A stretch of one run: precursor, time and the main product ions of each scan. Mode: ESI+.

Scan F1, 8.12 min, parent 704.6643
#m/z, intensité
59.0620, 146
184.0720, 339
185.0831, 82
369.3402, 50
369.3589, 83
370.3546, 133
704.6664, 1000

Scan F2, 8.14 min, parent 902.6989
#m/z, intensité
184.0738, 129
815.6990, 202
867.7131, 6
902.6982, 1000

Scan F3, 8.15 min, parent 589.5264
#m/z, intensité
59.0630, 195
221.1059, 73
296.8327, 63
589.5334, 1000

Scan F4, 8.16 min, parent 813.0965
#m/z, intensité
184.0769, 1000
632.6187, 92
787.6812, 412
809.6847, 105

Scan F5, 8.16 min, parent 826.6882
#m/z, intensité
184.0737, 305
654.6157, 156
778.6061, 365
815.6963, 1000
816.7068, 33

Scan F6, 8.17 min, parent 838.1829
#m/z, intensité
654.6143, 654
655.6180, 203
778.6086, 1000
779.6075, 482
838.1820, 212

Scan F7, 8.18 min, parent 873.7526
#m/z, intensité
184.0735, 156
815.7000, 1000
873.7499, 174

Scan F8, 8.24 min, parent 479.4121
#m/z, intensité
88.1143, 1000
89.1176, 255
413.2714, 26
419.3286, 21

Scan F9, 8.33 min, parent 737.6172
#m/z, intensité
59.0631, 48
179.0020, 20
369.3521, 32
370.3498, 18
432.2745, 15
579.5351, 127
684.5829, 15
702.5718, 59
720.5623, 30
737.6148, 1000

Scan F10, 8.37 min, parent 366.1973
#m/z, intensité
88.1139, 426
149.0248, 27
194.0916, 61
201.0516, 164
279.0947, 1000

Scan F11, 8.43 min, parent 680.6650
#m/z, intensité
59.0638, 129
381.3016, 227
383.3165, 171
463.3775, 83
519.4395, 69
547.4742, 69
575.5027, 67
603.5368, 75
663.4526, 179
680.6644, 1000

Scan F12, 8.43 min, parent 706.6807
#m/z, intensité
59.0637, 118
264.2686, 14
335.2142, 5
369.3565, 5
605.5953, 18
630.6169, 41
648.6168, 6
706.6806, 1000

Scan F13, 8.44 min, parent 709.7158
#m/z, intensité
88.1142, 353
264.2683, 34
586.5895, 15
604.6014, 181
622.6102, 69
632.6116, 17
664.4606, 11
691.6482, 7
709.7158, 1000

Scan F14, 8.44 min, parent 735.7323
#m/z, intensité
88.1141, 298
264.2691, 38
612.6152, 19
630.6169, 206
648.6291, 77
735.7325, 1000

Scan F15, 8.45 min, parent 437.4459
#m/z, intensité
88.1154, 176
149.0232, 825
150.0271, 324
167.0375, 195
280.1613, 159
354.1824, 45
354.2050, 22
392.2881, 1000
401.3386, 24
437.4490, 74

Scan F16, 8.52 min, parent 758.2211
#m/z, intensité
147.0677, 19
207.0338, 16
221.0858, 36
281.0519, 190
341.0190, 81
355.0725, 66
415.0380, 62
429.0902, 93
503.1071, 155
758.2216, 1000

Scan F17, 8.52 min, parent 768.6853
#m/z, intensité
88.1130, 208
184.0721, 30
282.2778, 61
369.3574, 17
389.3038, 35
626.4689, 20
627.5269, 47
686.5518, 18
686.5894, 31
768.6823, 1000

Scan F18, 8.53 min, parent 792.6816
#m/z, intensité
88.1119, 64
310.3055, 76
491.3696, 133
493.3935, 119
495.4047, 70
519.4102, 74
603.5338, 135
651.5436, 63
757.6164, 57
792.6718, 1000

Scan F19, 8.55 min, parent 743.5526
#m/z, intensité
537.3924, 137
551.4015, 78
559.4089, 52
573.4257, 25
577.4203, 176
591.4385, 61
599.4406, 66
613.4578, 54
658.6002, 22
743.5527, 1000

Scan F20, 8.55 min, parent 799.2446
#m/z, intensité
59.0649, 53
149.0267, 19
391.2879, 37
392.2789, 56
799.2458, 1000

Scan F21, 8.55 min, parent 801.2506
#m/z, intensité
59.0640, 88
59.0700, 35
184.0695, 12
219.1739, 235
801.2520, 1000

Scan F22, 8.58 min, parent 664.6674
#m/z, intensité
278.2809, 133
279.2875, 181
280.2902, 81
369.3520, 67
577.4242, 74
608.3918, 128
628.6285, 122
629.5341, 242
646.6380, 1000
647.5515, 72

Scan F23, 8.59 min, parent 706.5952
#m/z, intensité
333.2787, 63
385.3462, 66
407.3154, 82
409.3285, 113
411.3451, 98
433.3297, 86
573.4829, 84
671.5566, 102
689.5697, 109
706.5916, 1000

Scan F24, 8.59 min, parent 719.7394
#m/z, intensité
88.1133, 309
184.0693, 60
283.2813, 86
340.2882, 84
369.3487, 81
575.4503, 85
618.6045, 68
632.6432, 107
702.5529, 223
719.7336, 1000

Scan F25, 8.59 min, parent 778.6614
#m/z, intensité
88.1158, 30
221.0496, 139
461.2860, 45
473.3290, 190
489.3182, 48
713.5738, 44
725.6093, 53
743.6155, 700
761.6270, 137
778.6597, 1000

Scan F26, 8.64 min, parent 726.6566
#m/z, intensité
88.1137, 198
165.0923, 9
357.2039, 6
369.3531, 34
370.3570, 6
371.3578, 10
685.4479, 11
709.6035, 28
724.3628, 7
726.6485, 1000

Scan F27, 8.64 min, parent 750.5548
#m/z, intensité
88.1130, 64
310.3077, 35
361.2647, 9
369.3427, 20
369.3589, 8
609.5327, 24
690.6394, 9
709.3702, 164
748.1786, 9
750.5570, 1000

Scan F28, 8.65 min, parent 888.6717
#m/z, intensité
547.4601, 27
573.4672, 23
575.5024, 30
596.4686, 29
825.7136, 62
828.5917, 28
853.7258, 77
853.7462, 29
885.8374, 29
888.6835, 1000

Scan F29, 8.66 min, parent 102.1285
#m/z, intensité
57.0747, 14
58.0678, 119
59.9034, 10
60.0481, 453
60.0849, 294
72.0825, 25
74.0994, 63
102.1294, 1000

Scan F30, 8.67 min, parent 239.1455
#m/z, intensité
105.0326, 101
105.0389, 104
110.0268, 181
127.0473, 126
155.0456, 114
163.0654, 104
170.0844, 251
197.0918, 328
197.1286, 171
239.1428, 1000

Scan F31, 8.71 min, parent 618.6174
#m/z, intensité
236.2392, 34
250.2534, 156
252.2714, 25
264.2710, 138
268.2633, 19
282.2746, 17
588.5950, 28
600.6035, 71
600.6254, 19
618.6141, 1000

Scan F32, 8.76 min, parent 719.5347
#m/z, intensité
59.0637, 7
88.1117, 9
369.3519, 30
370.3599, 18
620.6398, 23
661.5106, 24
719.5308, 1000

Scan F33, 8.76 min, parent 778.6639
#m/z, intensité
88.1137, 23
100.1138, 29
221.0469, 124
461.2842, 28
473.3275, 106
579.5425, 30
725.6037, 70
743.6176, 539
761.6228, 84
778.6558, 1000

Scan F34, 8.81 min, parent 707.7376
#m/z, intensité
88.1140, 278
523.4745, 69
524.4746, 81
608.6245, 94
620.6358, 146
630.5378, 131
648.5388, 57
672.5887, 136
672.6129, 172
707.7399, 1000

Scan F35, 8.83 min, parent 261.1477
#m/z, intensité
98.9775, 1000
99.9795, 219
99.9909, 263
141.0035, 208
141.0370, 573
158.9993, 497
159.0295, 249

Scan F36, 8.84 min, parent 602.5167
#m/z, intensité
88.1138, 559
89.0634, 14
211.0917, 22
252.2668, 18
272.9406, 50
384.3247, 30
440.3798, 48
600.5467, 56
602.5210, 1000

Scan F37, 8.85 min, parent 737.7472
#m/z, intensité
88.1142, 438
264.2695, 58
579.5377, 9
614.6222, 22
632.6343, 289
650.6454, 122
737.7487, 1000

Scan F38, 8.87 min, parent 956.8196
#m/z, intensité
88.1132, 255
575.5018, 193
577.5290, 210
578.5213, 170
603.5344, 849
639.4932, 675
641.5034, 159
665.5109, 415
903.7271, 296
921.7516, 1000

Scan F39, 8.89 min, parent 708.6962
#m/z, intensité
59.0634, 148
409.3290, 126
411.3468, 271
435.3462, 254
437.3604, 28
463.3790, 31
575.5024, 234
603.5358, 54
632.6323, 46
708.6928, 1000

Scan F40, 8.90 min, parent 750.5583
#m/z, intensité
88.1130, 108
101.1053, 20
264.2695, 21
615.6273, 34
632.6329, 29
633.6384, 154
651.6447, 48
693.3571, 21
709.3779, 989
750.5552, 1000

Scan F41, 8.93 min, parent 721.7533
#m/z, intensité
59.0638, 97
88.1137, 290
369.3531, 101
370.3546, 99
451.2220, 41
580.5400, 136
634.6439, 136
658.6514, 30
703.6910, 38
721.7520, 1000

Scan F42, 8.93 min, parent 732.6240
#m/z, intensité
88.1142, 16
184.0721, 32
369.3519, 203
459.3434, 14
461.3588, 14
549.4894, 91
669.5555, 15
672.6213, 21
714.6217, 23
732.6257, 1000

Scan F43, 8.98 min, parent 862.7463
#m/z, intensité
261.2222, 55
545.4552, 59
549.4850, 249
571.4703, 171
573.4863, 117
575.5001, 41
599.5033, 71
809.7001, 87
827.7094, 1000
862.7448, 680

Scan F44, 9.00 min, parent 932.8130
#m/z, intensité
493.3877, 287
533.4215, 325
603.5337, 921
613.4794, 299
615.4966, 607
632.4897, 358
633.4981, 730
879.7380, 452
897.7505, 1000
915.7477, 324

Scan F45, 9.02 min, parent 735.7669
#m/z, intensité
367.2241, 125
437.3623, 176
438.3664, 255
440.3833, 132
461.3631, 193
462.3660, 312
575.5015, 248
576.5059, 1000
718.6071, 134
735.7672, 194

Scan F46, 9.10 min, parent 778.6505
#m/z, intensité
88.1139, 72
221.0503, 211
461.2895, 64
473.3324, 282
549.4940, 41
577.5165, 50
713.5835, 36
725.6083, 135
743.6204, 1000
761.6193, 57

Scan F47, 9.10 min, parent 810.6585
#m/z, intensité
184.0730, 256
465.3929, 75
489.3933, 136
523.4676, 62
537.4551, 167
551.5090, 54
593.5016, 52
623.5010, 49
793.6247, 49
810.6532, 1000

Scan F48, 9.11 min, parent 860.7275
#m/z, intensité
277.2150, 42
549.4863, 114
561.4520, 123
563.4611, 77
575.5016, 48
587.4647, 169
589.4796, 81
615.4999, 129
843.7036, 466
860.7292, 1000

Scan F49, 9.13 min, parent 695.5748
#m/z, intensité
161.1334, 17
309.2387, 33
327.2461, 65
369.3518, 305
580.5337, 835
695.5751, 1000

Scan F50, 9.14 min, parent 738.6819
#m/z, intensité
439.3760, 235
440.3784, 334
441.3835, 435
466.3921, 174
467.3926, 214
495.4341, 247
520.4417, 685
521.4423, 1000
549.4819, 253
703.5798, 534

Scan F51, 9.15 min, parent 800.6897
#m/z, intensité
88.1128, 167
184.0735, 71
391.2862, 57
392.2874, 170
393.2876, 68
715.5632, 86
715.5865, 102
740.6277, 59
782.7399, 97
800.6781, 1000

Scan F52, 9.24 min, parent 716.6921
#m/z, intensité
59.0634, 191
88.1154, 10
385.0138, 7
433.3306, 8
575.4930, 6
714.3758, 11
716.6876, 1000

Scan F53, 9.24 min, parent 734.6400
#m/z, intensité
184.0734, 84
365.2093, 86
367.3267, 47
369.3533, 151
461.3592, 134
461.3740, 61
551.5031, 615
609.2462, 54
716.6138, 51
734.6330, 1000

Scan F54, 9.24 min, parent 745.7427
#m/z, intensité
88.0801, 25
88.1136, 727
604.5381, 25
685.6166, 15
687.5651, 97
745.7378, 1000

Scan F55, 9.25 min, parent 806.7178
#m/z, intensité
88.1135, 156
495.4438, 55
521.4522, 39
547.4713, 27
549.4873, 81
575.5015, 384
577.5164, 87
603.5377, 74
702.6058, 96
806.7095, 1000

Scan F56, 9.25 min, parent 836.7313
#m/z, intensité
523.4698, 33
537.4505, 128
549.4844, 78
551.5045, 67
563.4636, 227
565.4823, 39
577.5178, 64
591.4935, 60
819.6987, 91
836.7238, 1000

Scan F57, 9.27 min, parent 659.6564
#m/z, intensité
291.1974, 29
360.3539, 78
361.3543, 104
369.3535, 89
370.3539, 99
641.6283, 920
642.5902, 30
659.6497, 1000

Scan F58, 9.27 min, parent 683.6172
#m/z, intensité
161.1330, 24
279.2308, 32
367.3340, 132
368.3378, 221
369.3513, 406
370.3542, 1000
648.5759, 405
683.6218, 271

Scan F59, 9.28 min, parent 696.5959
#m/z, intensité
293.2090, 50
311.2208, 64
339.2891, 130
369.3517, 591
397.3669, 155
579.5246, 38
581.5383, 471
661.6128, 679
679.6059, 47
696.5889, 1000

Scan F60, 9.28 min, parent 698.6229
#m/z, intensité
369.3510, 67
425.3638, 367
439.3792, 173
453.3932, 115
481.4245, 75
509.4554, 97
523.4724, 75
537.4820, 141
663.6103, 88
698.6220, 1000

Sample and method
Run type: pooled QC
Method: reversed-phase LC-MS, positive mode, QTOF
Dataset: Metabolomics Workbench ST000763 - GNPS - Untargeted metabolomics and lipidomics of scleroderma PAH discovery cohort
